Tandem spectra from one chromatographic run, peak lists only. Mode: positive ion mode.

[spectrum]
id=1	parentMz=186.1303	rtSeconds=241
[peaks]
mz[123.116] = 0.07
mz[146.098] = 0.06
mz[149.133] = 0.11
mz[163.114] = 1.00
mz[167.142] = 0.08
mz[170.076] = 0.07
mz[181.953] = 0.07
mz[186.131] = 0.40

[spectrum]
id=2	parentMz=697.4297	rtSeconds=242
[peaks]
mz[211.153] = 0.32
mz[246.122] = 0.21
mz[261.071] = 0.45
mz[279.169] = 0.29
mz[308.206] = 0.26
mz[427.276] = 0.24
mz[449.271] = 0.27
mz[473.284] = 1.00
mz[474.289] = 0.24
mz[697.420] = 0.48

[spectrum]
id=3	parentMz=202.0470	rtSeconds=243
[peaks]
mz[87.034] = 0.55
mz[162.134] = 0.51
mz[185.159] = 1.00

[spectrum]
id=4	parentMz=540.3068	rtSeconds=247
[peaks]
mz[132.104] = 0.85
mz[169.137] = 0.49
mz[217.134] = 0.79
mz[245.129] = 0.44
mz[279.166] = 0.55
mz[342.186] = 1.00
mz[395.258] = 0.48
mz[473.266] = 0.64
mz[474.272] = 0.47
mz[508.284] = 0.79

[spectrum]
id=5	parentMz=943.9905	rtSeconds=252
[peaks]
mz[155.069] = 0.14
mz[173.085] = 0.11
mz[205.102] = 0.12
mz[278.129] = 0.11
mz[296.121] = 0.11
mz[368.229] = 0.16
mz[381.255] = 0.08
mz[444.046] = 0.08
mz[595.329] = 0.08
mz[943.993] = 1.00

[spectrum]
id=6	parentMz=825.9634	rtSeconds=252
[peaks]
mz[173.078] = 0.08
mz[215.129] = 0.08
mz[227.101] = 0.14
mz[245.896] = 0.10
mz[456.080] = 0.09
mz[487.960] = 0.08
mz[693.941] = 0.12
mz[713.357] = 0.08
mz[737.454] = 0.08
mz[825.969] = 1.00

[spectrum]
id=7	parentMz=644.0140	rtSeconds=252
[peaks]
mz[116.068] = 0.37
mz[160.109] = 0.21
mz[172.077] = 0.36
mz[203.960] = 0.24
mz[247.122] = 0.25
mz[431.134] = 0.19
mz[443.250] = 0.27
mz[486.129] = 0.23
mz[579.147] = 0.20
mz[644.016] = 1.00

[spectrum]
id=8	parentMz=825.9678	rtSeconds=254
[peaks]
mz[111.043] = 0.11
mz[197.129] = 0.11
mz[227.105] = 0.19
mz[245.895] = 0.19
mz[249.141] = 0.13
mz[299.922] = 0.11
mz[344.947] = 0.11
mz[469.943] = 0.16
mz[584.842] = 0.11
mz[825.972] = 1.00

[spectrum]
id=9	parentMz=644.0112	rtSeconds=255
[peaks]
mz[197.080] = 0.24
mz[261.113] = 0.29
mz[269.073] = 0.23
mz[280.921] = 0.20
mz[285.099] = 0.28
mz[302.907] = 0.25
mz[358.880] = 0.27
mz[533.327] = 0.27
mz[580.022] = 0.31
mz[644.011] = 1.00

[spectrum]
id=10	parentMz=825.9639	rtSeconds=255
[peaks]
mz[243.898] = 0.17
mz[245.891] = 0.15
mz[248.926] = 0.14
mz[263.908] = 0.13
mz[317.868] = 0.15
mz[325.177] = 0.13
mz[455.031] = 0.20
mz[469.916] = 0.22
mz[694.794] = 0.15
mz[825.972] = 1.00

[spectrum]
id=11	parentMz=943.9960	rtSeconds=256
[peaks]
mz[223.090] = 0.13
mz[239.097] = 0.15
mz[342.182] = 0.14
mz[392.133] = 0.12
mz[461.083] = 0.09
mz[548.326] = 0.08
mz[619.272] = 0.10
mz[640.794] = 0.09
mz[738.379] = 0.13
mz[943.987] = 1.00

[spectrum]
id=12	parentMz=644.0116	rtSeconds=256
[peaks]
mz[97.030] = 0.17
mz[207.210] = 0.16
mz[231.040] = 0.26
mz[271.110] = 0.18
mz[415.141] = 0.18
mz[416.158] = 0.17
mz[423.160] = 0.18
mz[473.269] = 0.16
mz[491.112] = 0.18
mz[644.008] = 1.00

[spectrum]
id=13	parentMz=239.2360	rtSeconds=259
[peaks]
mz[85.103] = 0.69
mz[133.102] = 0.53
mz[165.128] = 0.70
mz[197.151] = 0.60
mz[199.127] = 0.69
mz[204.079] = 0.44
mz[204.140] = 0.56
mz[211.061] = 1.00
mz[220.052] = 0.46
mz[221.156] = 0.79

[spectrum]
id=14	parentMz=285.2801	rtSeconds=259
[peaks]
mz[98.110] = 0.27
mz[100.078] = 0.31
mz[139.108] = 0.29
mz[153.126] = 0.22
mz[163.140] = 0.10
mz[195.180] = 0.24
mz[243.233] = 0.24
mz[266.261] = 0.14
mz[285.276] = 1.00

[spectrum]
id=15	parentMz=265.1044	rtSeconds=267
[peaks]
mz[95.088] = 0.07
mz[109.097] = 0.12
mz[115.113] = 0.14
mz[169.155] = 0.15
mz[218.977] = 0.09
mz[239.078] = 0.14
mz[249.207] = 0.20
mz[265.103] = 1.00

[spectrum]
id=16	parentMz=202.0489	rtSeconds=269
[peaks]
mz[162.034] = 0.24
mz[202.046] = 1.00

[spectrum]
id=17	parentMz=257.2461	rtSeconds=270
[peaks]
mz[85.099] = 0.28
mz[89.060] = 0.49
mz[96.090] = 0.58
mz[111.082] = 0.46
mz[139.115] = 0.57
mz[167.129] = 0.34
mz[171.171] = 0.41
mz[191.066] = 0.16
mz[195.136] = 1.00
mz[196.142] = 0.88

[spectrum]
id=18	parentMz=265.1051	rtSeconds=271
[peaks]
mz[249.101] = 0.05
mz[265.103] = 1.00

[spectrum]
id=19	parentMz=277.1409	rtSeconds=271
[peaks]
mz[149.022] = 0.10
mz[172.113] = 0.17
mz[192.093] = 0.13
mz[195.101] = 0.13
mz[197.154] = 0.16
mz[233.137] = 0.14
mz[238.017] = 0.12
mz[275.286] = 0.10
mz[277.141] = 1.00

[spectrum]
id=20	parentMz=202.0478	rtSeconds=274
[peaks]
mz[87.031] = 0.13
mz[99.079] = 0.06
mz[159.927] = 0.10
mz[173.115] = 0.11
mz[182.965] = 0.07
mz[202.049] = 1.00

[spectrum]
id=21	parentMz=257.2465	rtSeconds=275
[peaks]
mz[184.074] = 0.26
mz[203.147] = 1.00
mz[240.267] = 0.73
mz[255.272] = 0.81

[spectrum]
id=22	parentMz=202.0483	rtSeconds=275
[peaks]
mz[82.941] = 0.08
mz[95.089] = 0.11
mz[160.958] = 0.02
mz[161.097] = 0.04
mz[162.008] = 0.07
mz[202.049] = 1.00

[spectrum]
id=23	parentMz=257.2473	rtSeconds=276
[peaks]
mz[117.099] = 1.00
mz[173.012] = 0.50
mz[240.103] = 0.82
mz[241.279] = 0.79

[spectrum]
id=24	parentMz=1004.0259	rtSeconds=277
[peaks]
mz[275.099] = 0.11
mz[309.206] = 0.13
mz[442.268] = 0.12
mz[451.073] = 0.11
mz[474.174] = 0.08
mz[492.079] = 0.12
mz[563.723] = 0.09
mz[901.451] = 0.10
mz[943.994] = 1.00
mz[944.976] = 0.18

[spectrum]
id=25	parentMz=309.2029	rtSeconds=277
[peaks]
mz[123.046] = 0.17
mz[205.146] = 0.12
mz[307.153] = 0.16
mz[307.181] = 0.20
mz[309.204] = 1.00

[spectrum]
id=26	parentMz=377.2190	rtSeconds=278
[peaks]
mz[172.116] = 0.07
mz[203.180] = 0.09
mz[226.948] = 0.07
mz[318.772] = 0.04
mz[319.111] = 0.09
mz[338.169] = 0.04
mz[353.181] = 0.05
mz[355.078] = 0.07
mz[361.142] = 0.05
mz[377.217] = 1.00

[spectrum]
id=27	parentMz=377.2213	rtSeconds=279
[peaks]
mz[112.119] = 0.04
mz[243.072] = 0.12
mz[273.273] = 0.12
mz[285.201] = 0.10
mz[313.212] = 0.10
mz[336.144] = 0.07
mz[343.066] = 0.10
mz[356.197] = 0.08
mz[363.663] = 0.03
mz[377.217] = 1.00

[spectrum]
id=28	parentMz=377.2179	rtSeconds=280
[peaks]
mz[220.982] = 0.10
mz[233.023] = 0.05
mz[315.050] = 0.09
mz[319.219] = 0.09
mz[351.067] = 0.10
mz[377.218] = 1.00

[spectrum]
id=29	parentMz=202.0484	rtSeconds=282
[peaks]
mz[200.973] = 0.24
mz[201.108] = 0.17
mz[202.045] = 1.00

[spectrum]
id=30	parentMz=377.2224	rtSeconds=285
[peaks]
mz[269.060] = 0.19
mz[313.182] = 0.13
mz[315.201] = 0.18
mz[317.177] = 0.25
mz[318.983] = 0.23
mz[333.126] = 0.18
mz[337.204] = 0.23
mz[375.213] = 0.17
mz[377.222] = 1.00

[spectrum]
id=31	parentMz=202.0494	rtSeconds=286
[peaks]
mz[87.033] = 0.16
mz[167.106] = 0.10
mz[177.977] = 0.06
mz[178.977] = 0.07
mz[183.028] = 0.08
mz[191.937] = 0.09
mz[195.987] = 0.07
mz[202.051] = 1.00

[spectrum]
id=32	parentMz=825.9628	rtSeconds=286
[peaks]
mz[212.920] = 0.13
mz[228.920] = 0.12
mz[245.900] = 0.11
mz[247.905] = 0.11
mz[263.902] = 0.14
mz[360.903] = 0.13
mz[693.945] = 0.22
mz[694.989] = 0.15
mz[780.769] = 0.12
mz[825.971] = 1.00

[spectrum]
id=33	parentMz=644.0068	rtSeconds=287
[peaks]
mz[361.964] = 0.11
mz[394.275] = 0.17
mz[414.224] = 0.07
mz[489.129] = 0.18
mz[551.102] = 0.08
mz[561.312] = 0.14
mz[577.132] = 0.13
mz[587.268] = 0.12
mz[627.155] = 0.14
mz[644.013] = 1.00

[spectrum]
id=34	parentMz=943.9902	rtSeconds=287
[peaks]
mz[194.201] = 0.15
mz[241.922] = 0.15
mz[311.032] = 0.14
mz[543.944] = 0.19
mz[567.122] = 0.18
mz[574.963] = 0.13
mz[610.245] = 0.15
mz[734.953] = 0.13
mz[882.750] = 0.14
mz[943.987] = 1.00

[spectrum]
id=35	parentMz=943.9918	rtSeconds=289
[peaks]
mz[95.051] = 0.16
mz[142.021] = 0.15
mz[247.078] = 0.25
mz[298.803] = 0.29
mz[602.268] = 0.18
mz[765.156] = 0.16
mz[866.843] = 0.14
mz[880.042] = 0.10
mz[889.035] = 0.22
mz[943.991] = 1.00

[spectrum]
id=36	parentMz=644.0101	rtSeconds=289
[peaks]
mz[235.124] = 0.71
mz[293.142] = 1.00
mz[308.036] = 0.53
mz[365.124] = 0.55
mz[372.199] = 0.75
mz[443.026] = 0.55
mz[449.011] = 0.37
mz[543.051] = 0.80
mz[555.033] = 0.47
mz[561.765] = 0.98

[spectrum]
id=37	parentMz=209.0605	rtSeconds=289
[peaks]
mz[209.004] = 0.12
mz[209.055] = 1.00
mz[209.093] = 0.33
mz[209.153] = 0.07
mz[209.186] = 0.15

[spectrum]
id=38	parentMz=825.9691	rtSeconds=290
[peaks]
mz[226.989] = 0.18
mz[243.876] = 0.22
mz[245.944] = 0.20
mz[247.930] = 0.18
mz[273.883] = 0.14
mz[362.899] = 0.16
mz[393.296] = 0.15
mz[690.987] = 0.16
mz[693.948] = 0.22
mz[825.961] = 1.00

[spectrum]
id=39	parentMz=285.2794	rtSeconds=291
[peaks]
mz[80.948] = 0.18
mz[109.100] = 0.23
mz[159.141] = 0.11
mz[191.176] = 0.16
mz[223.234] = 0.12
mz[225.227] = 0.12
mz[231.119] = 0.09
mz[240.230] = 0.10
mz[268.196] = 0.15
mz[285.279] = 1.00

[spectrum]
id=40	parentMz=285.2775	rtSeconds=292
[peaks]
mz[80.928] = 0.05
mz[101.061] = 0.13
mz[139.111] = 0.12
mz[163.140] = 0.14
mz[164.147] = 0.06
mz[197.195] = 0.23
mz[223.061] = 0.13
mz[266.146] = 0.13
mz[268.219] = 0.13
mz[285.277] = 1.00

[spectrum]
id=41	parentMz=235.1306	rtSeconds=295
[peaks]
mz[109.102] = 0.17
mz[151.932] = 0.13
mz[169.955] = 0.17
mz[169.986] = 0.03
mz[188.965] = 0.09
mz[190.151] = 0.14
mz[208.030] = 0.18
mz[231.992] = 0.16
mz[235.135] = 1.00

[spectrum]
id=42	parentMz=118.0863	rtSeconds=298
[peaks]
mz[89.057] = 0.14
mz[118.086] = 1.00

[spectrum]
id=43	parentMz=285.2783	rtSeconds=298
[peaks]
mz[101.077] = 0.25
mz[199.202] = 0.31
mz[216.092] = 0.29
mz[225.035] = 0.23
mz[247.240] = 0.28
mz[261.080] = 0.22
mz[262.142] = 0.25
mz[268.224] = 0.31
mz[279.115] = 0.21
mz[285.282] = 1.00

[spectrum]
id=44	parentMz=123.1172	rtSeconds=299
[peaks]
mz[90.949] = 0.82
mz[94.063] = 1.00

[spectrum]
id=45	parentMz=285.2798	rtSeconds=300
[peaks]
mz[106.073] = 0.23
mz[111.120] = 0.24
mz[139.115] = 0.43
mz[153.122] = 0.21
mz[172.142] = 0.30
mz[210.199] = 0.23
mz[224.196] = 0.25
mz[249.177] = 0.27
mz[266.233] = 0.24
mz[285.284] = 1.00

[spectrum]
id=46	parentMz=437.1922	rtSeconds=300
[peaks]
mz[108.089] = 0.06
mz[266.151] = 0.06
mz[304.104] = 0.08
mz[313.198] = 0.13
mz[319.202] = 0.06
mz[374.999] = 0.06
mz[377.086] = 0.10
mz[379.146] = 0.07
mz[380.250] = 0.06
mz[437.193] = 1.00

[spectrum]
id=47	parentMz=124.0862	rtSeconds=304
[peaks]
mz[123.055] = 0.18
mz[123.079] = 0.28
mz[124.038] = 0.31
mz[124.089] = 1.00

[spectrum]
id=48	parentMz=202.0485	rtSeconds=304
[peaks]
mz[159.959] = 0.12
mz[202.051] = 1.00

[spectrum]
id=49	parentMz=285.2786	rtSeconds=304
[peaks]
mz[173.148] = 0.22
mz[204.099] = 0.96
mz[209.184] = 0.58
mz[210.946] = 0.25
mz[243.224] = 1.00
mz[249.186] = 0.48
mz[267.193] = 0.94
mz[267.264] = 0.79

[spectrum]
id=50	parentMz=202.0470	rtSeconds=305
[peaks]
mz[162.013] = 0.30
mz[202.047] = 1.00

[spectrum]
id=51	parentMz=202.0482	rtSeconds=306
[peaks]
mz[87.032] = 0.11
mz[143.998] = 0.07
mz[161.966] = 0.10
mz[177.981] = 0.09
mz[181.095] = 0.07
mz[202.047] = 1.00

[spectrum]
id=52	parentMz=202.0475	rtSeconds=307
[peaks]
mz[97.994] = 0.14
mz[141.092] = 0.11
mz[177.994] = 0.12
mz[202.046] = 1.00

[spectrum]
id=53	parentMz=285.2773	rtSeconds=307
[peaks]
mz[143.108] = 0.17
mz[150.138] = 0.13
mz[157.127] = 0.21
mz[163.072] = 0.23
mz[173.145] = 0.27
mz[195.183] = 0.18
mz[205.943] = 0.19
mz[226.113] = 0.14
mz[226.870] = 0.07
mz[285.274] = 1.00

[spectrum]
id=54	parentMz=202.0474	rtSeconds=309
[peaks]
mz[169.089] = 0.15
mz[185.085] = 0.08
mz[202.049] = 1.00

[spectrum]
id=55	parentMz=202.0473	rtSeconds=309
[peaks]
mz[137.947] = 0.17
mz[154.039] = 0.14
mz[202.049] = 1.00

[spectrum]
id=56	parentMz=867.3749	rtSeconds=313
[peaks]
mz[437.194] = 0.08
mz[453.123] = 0.12
mz[453.166] = 1.00
mz[454.171] = 0.27
mz[455.179] = 0.07

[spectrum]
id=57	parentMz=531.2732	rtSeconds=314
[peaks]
mz[91.055] = 0.09
mz[119.085] = 1.00
mz[120.087] = 0.11
mz[133.049] = 0.07
mz[133.066] = 0.07
mz[136.088] = 0.07
mz[263.128] = 0.25
mz[307.123] = 0.07
mz[398.200] = 0.14
mz[531.266] = 0.23

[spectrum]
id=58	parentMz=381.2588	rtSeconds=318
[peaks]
mz[137.060] = 0.13
mz[161.126] = 0.09
mz[171.064] = 0.10
mz[211.008] = 0.19
mz[285.183] = 0.06
mz[335.146] = 0.06
mz[339.221] = 0.13
mz[342.190] = 0.14
mz[379.285] = 0.14
mz[381.260] = 1.00

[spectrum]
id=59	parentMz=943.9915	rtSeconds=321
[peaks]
mz[183.047] = 0.24
mz[208.989] = 0.10
mz[313.875] = 0.14
mz[473.817] = 0.10
mz[515.198] = 0.10
mz[554.020] = 0.12
mz[708.028] = 0.11
mz[829.086] = 0.10
mz[839.349] = 0.15
mz[943.999] = 1.00

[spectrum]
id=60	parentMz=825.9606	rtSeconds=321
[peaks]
mz[228.917] = 0.09
mz[243.892] = 0.11
mz[245.902] = 0.12
mz[319.929] = 0.10
mz[469.939] = 0.08
mz[579.936] = 0.07
mz[581.940] = 0.18
mz[693.947] = 0.09
mz[789.932] = 0.08
mz[825.961] = 1.00

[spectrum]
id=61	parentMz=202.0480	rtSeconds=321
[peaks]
mz[155.101] = 0.16
mz[155.140] = 0.11
mz[181.062] = 0.12
mz[202.049] = 1.00

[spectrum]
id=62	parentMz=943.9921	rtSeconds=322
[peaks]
mz[148.050] = 0.23
mz[205.005] = 0.15
mz[226.077] = 0.26
mz[462.116] = 0.19
mz[689.104] = 0.17
mz[731.001] = 0.14
mz[770.454] = 0.18
mz[872.435] = 0.14
mz[883.003] = 0.15
mz[943.996] = 1.00

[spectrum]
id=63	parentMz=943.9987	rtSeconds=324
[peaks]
mz[165.060] = 0.91
mz[205.104] = 0.95
mz[259.141] = 0.63
mz[268.167] = 0.88
mz[315.127] = 0.63
mz[325.204] = 0.75
mz[691.051] = 0.86
mz[786.902] = 0.73
mz[790.400] = 1.00
mz[904.998] = 0.66

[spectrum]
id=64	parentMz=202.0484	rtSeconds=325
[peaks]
mz[134.044] = 0.16
mz[159.968] = 0.22
mz[177.953] = 0.11
mz[177.984] = 0.13
mz[202.050] = 1.00

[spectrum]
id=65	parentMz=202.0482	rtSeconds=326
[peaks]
mz[164.927] = 0.12
mz[173.007] = 0.22
mz[186.155] = 0.11
mz[202.050] = 1.00

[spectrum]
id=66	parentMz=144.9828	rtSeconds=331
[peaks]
mz[103.956] = 0.32
mz[121.965] = 0.36
mz[122.019] = 0.21
mz[124.006] = 0.22
mz[131.955] = 0.33
mz[144.980] = 1.00

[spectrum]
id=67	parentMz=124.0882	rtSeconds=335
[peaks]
mz[84.958] = 0.23
mz[124.088] = 1.00

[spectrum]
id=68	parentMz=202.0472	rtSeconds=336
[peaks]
mz[89.020] = 0.17
mz[110.102] = 0.08
mz[115.988] = 0.18
mz[159.970] = 0.11
mz[177.955] = 0.10
mz[194.216] = 0.04
mz[202.047] = 1.00

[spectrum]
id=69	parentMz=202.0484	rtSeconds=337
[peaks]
mz[109.104] = 0.04
mz[118.038] = 0.12
mz[120.097] = 0.07
mz[142.947] = 0.11
mz[156.169] = 0.11
mz[169.085] = 0.03
mz[177.987] = 0.04
mz[178.975] = 0.07
mz[196.958] = 0.07
mz[202.050] = 1.00

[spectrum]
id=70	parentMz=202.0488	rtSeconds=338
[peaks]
mz[130.949] = 0.13
mz[197.004] = 0.12
mz[202.051] = 1.00

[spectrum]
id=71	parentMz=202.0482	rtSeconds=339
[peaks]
mz[87.028] = 0.15
mz[174.998] = 0.10
mz[184.133] = 0.12
mz[202.045] = 1.00

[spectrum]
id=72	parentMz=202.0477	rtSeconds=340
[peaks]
mz[87.030] = 0.17
mz[155.969] = 0.14
mz[158.070] = 0.14
mz[202.048] = 1.00

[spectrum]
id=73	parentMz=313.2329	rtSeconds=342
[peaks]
mz[187.117] = 0.05
mz[235.176] = 0.08
mz[256.230] = 0.10
mz[269.191] = 0.07
mz[299.225] = 0.10
mz[311.221] = 0.13
mz[313.235] = 1.00

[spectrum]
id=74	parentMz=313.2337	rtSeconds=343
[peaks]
mz[207.173] = 0.12
mz[223.230] = 0.10
mz[231.957] = 0.04
mz[237.182] = 0.09
mz[238.931] = 0.17
mz[266.902] = 0.10
mz[289.902] = 0.21
mz[291.042] = 0.14
mz[308.893] = 0.08
mz[313.236] = 1.00

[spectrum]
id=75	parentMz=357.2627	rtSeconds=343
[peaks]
mz[135.114] = 0.30
mz[221.030] = 0.20
mz[225.188] = 0.23
mz[268.815] = 0.23
mz[347.226] = 0.18
mz[355.105] = 0.08
mz[355.294] = 0.14
mz[357.260] = 1.00

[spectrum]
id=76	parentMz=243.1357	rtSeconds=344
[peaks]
mz[144.000] = 0.23
mz[202.990] = 0.18
mz[205.198] = 0.12
mz[221.011] = 0.18
mz[243.134] = 1.00

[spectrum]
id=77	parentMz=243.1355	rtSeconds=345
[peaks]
mz[178.989] = 0.09
mz[197.177] = 0.12
mz[206.195] = 0.08
mz[243.134] = 1.00

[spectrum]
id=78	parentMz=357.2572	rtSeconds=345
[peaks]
mz[315.151] = 0.05
mz[319.201] = 0.16
mz[321.274] = 0.12
mz[332.316] = 0.08
mz[341.061] = 0.08
mz[355.134] = 0.27
mz[355.331] = 0.11
mz[357.252] = 1.00

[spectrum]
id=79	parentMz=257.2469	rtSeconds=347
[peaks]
mz[109.083] = 0.12
mz[123.122] = 0.16
mz[154.131] = 0.18
mz[167.054] = 0.11
mz[213.962] = 0.19
mz[215.093] = 0.14
mz[232.770] = 0.17
mz[233.038] = 0.12
mz[239.207] = 0.10
mz[257.243] = 1.00

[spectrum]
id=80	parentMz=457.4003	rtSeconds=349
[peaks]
mz[116.070] = 0.11
mz[307.096] = 0.05
mz[336.309] = 0.06
mz[367.840] = 0.04
mz[371.155] = 0.05
mz[379.170] = 0.05
mz[380.312] = 0.04
mz[398.332] = 0.10
mz[455.193] = 0.05
mz[457.399] = 1.00

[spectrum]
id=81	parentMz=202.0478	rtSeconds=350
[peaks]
mz[162.005] = 0.21
mz[202.047] = 1.00

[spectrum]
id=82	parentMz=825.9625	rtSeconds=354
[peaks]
mz[227.138] = 0.15
mz[243.898] = 0.16
mz[245.895] = 0.24
mz[259.940] = 0.24
mz[267.878] = 0.13
mz[309.975] = 0.18
mz[310.954] = 0.16
mz[492.975] = 0.14
mz[583.927] = 0.15
mz[825.957] = 1.00

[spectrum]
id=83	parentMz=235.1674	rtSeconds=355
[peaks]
mz[179.106] = 0.29
mz[235.170] = 1.00

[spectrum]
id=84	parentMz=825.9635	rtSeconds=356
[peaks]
mz[159.101] = 0.21
mz[189.089] = 0.19
mz[245.893] = 0.19
mz[265.903] = 0.14
mz[268.890] = 0.14
mz[359.932] = 0.15
mz[377.255] = 0.17
mz[581.918] = 0.21
mz[822.005] = 0.15
mz[825.967] = 1.00

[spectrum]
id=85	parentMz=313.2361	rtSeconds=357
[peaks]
mz[167.098] = 0.10
mz[276.873] = 0.17
mz[295.082] = 0.13
mz[311.255] = 0.13
mz[313.235] = 1.00

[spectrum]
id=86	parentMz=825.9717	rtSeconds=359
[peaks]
mz[135.078] = 0.10
mz[140.075] = 0.12
mz[219.068] = 0.11
mz[301.917] = 0.11
mz[320.913] = 0.10
mz[378.841] = 0.11
mz[469.922] = 0.13
mz[577.927] = 0.11
mz[581.935] = 0.23
mz[825.968] = 1.00

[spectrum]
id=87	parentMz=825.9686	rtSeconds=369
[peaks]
mz[133.965] = 0.14
mz[197.081] = 0.21
mz[247.879] = 0.16
mz[357.911] = 0.15
mz[411.878] = 0.18
mz[581.902] = 0.17
mz[588.928] = 0.14
mz[644.043] = 0.15
mz[693.951] = 0.22
mz[825.960] = 1.00

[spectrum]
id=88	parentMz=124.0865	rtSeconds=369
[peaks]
mz[123.081] = 0.17
mz[123.094] = 0.30
mz[124.040] = 0.13
mz[124.084] = 1.00

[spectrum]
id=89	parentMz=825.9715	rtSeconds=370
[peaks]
mz[176.945] = 0.21
mz[203.915] = 0.19
mz[247.889] = 0.13
mz[248.884] = 0.15
mz[275.890] = 0.15
mz[277.907] = 0.16
mz[313.900] = 0.19
mz[340.876] = 0.13
mz[471.915] = 0.15
mz[825.967] = 1.00

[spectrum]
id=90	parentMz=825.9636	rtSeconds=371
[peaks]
mz[203.127] = 0.13
mz[263.897] = 0.19
mz[264.870] = 0.12
mz[266.876] = 0.12
mz[284.261] = 0.10
mz[301.179] = 0.12
mz[407.007] = 0.12
mz[562.918] = 0.13
mz[607.235] = 0.13
mz[825.956] = 1.00

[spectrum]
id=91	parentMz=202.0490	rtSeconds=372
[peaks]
mz[121.962] = 0.07
mz[159.920] = 0.06
mz[177.983] = 0.22
mz[202.049] = 1.00

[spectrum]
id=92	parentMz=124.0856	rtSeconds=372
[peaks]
mz[123.050] = 0.26
mz[124.040] = 0.21
mz[124.086] = 1.00

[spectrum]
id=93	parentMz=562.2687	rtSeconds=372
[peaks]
mz[200.061] = 0.08
mz[283.265] = 1.00
mz[284.263] = 0.27
mz[285.271] = 0.07
mz[361.992] = 0.05
mz[363.207] = 0.06
mz[480.982] = 0.05
mz[482.312] = 0.32
mz[483.320] = 0.09
mz[562.276] = 0.26

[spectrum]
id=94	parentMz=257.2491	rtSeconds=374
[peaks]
mz[89.057] = 0.16
mz[97.103] = 0.29
mz[121.105] = 0.20
mz[139.114] = 0.21
mz[216.197] = 0.24
mz[232.987] = 0.19
mz[238.233] = 0.22
mz[240.243] = 0.24
mz[253.092] = 0.25
mz[257.249] = 1.00

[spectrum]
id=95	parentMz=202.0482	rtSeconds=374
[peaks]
mz[97.992] = 0.11
mz[161.097] = 0.11
mz[202.048] = 1.00

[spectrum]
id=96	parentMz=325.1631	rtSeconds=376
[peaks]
mz[107.084] = 0.24
mz[199.120] = 0.22
mz[219.086] = 0.19
mz[237.094] = 0.41
mz[267.139] = 0.19
mz[267.265] = 0.20
mz[267.282] = 0.19
mz[285.269] = 0.50
mz[286.284] = 0.20
mz[303.179] = 1.00

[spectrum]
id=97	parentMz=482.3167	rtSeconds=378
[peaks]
mz[164.129] = 0.22
mz[191.009] = 0.11
mz[282.883] = 0.12
mz[283.193] = 0.17
mz[283.264] = 1.00
mz[289.139] = 0.13
mz[289.897] = 0.12
mz[389.150] = 0.12
mz[403.333] = 0.11
mz[482.317] = 0.70

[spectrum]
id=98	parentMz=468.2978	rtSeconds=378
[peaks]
mz[132.100] = 0.10
mz[150.111] = 0.16
mz[212.055] = 0.20
mz[213.064] = 0.14
mz[230.070] = 1.00
mz[231.070] = 0.19
mz[232.077] = 0.11
mz[283.269] = 0.36
mz[284.205] = 0.08
mz[468.300] = 0.78

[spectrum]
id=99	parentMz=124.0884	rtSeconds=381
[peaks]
mz[123.043] = 0.12
mz[123.090] = 0.07
mz[124.088] = 1.00
mz[124.351] = 0.08

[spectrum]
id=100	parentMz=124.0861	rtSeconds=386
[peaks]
mz[123.083] = 0.12
mz[124.086] = 1.00

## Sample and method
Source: Staphylococcus aureus
Mass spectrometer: maXis
Sample: material: bacterial isolate extract; clinical group: atopic dermatitis; extract: ethyl acetate/methanol 50/50, SPE Oasis HLB
Study: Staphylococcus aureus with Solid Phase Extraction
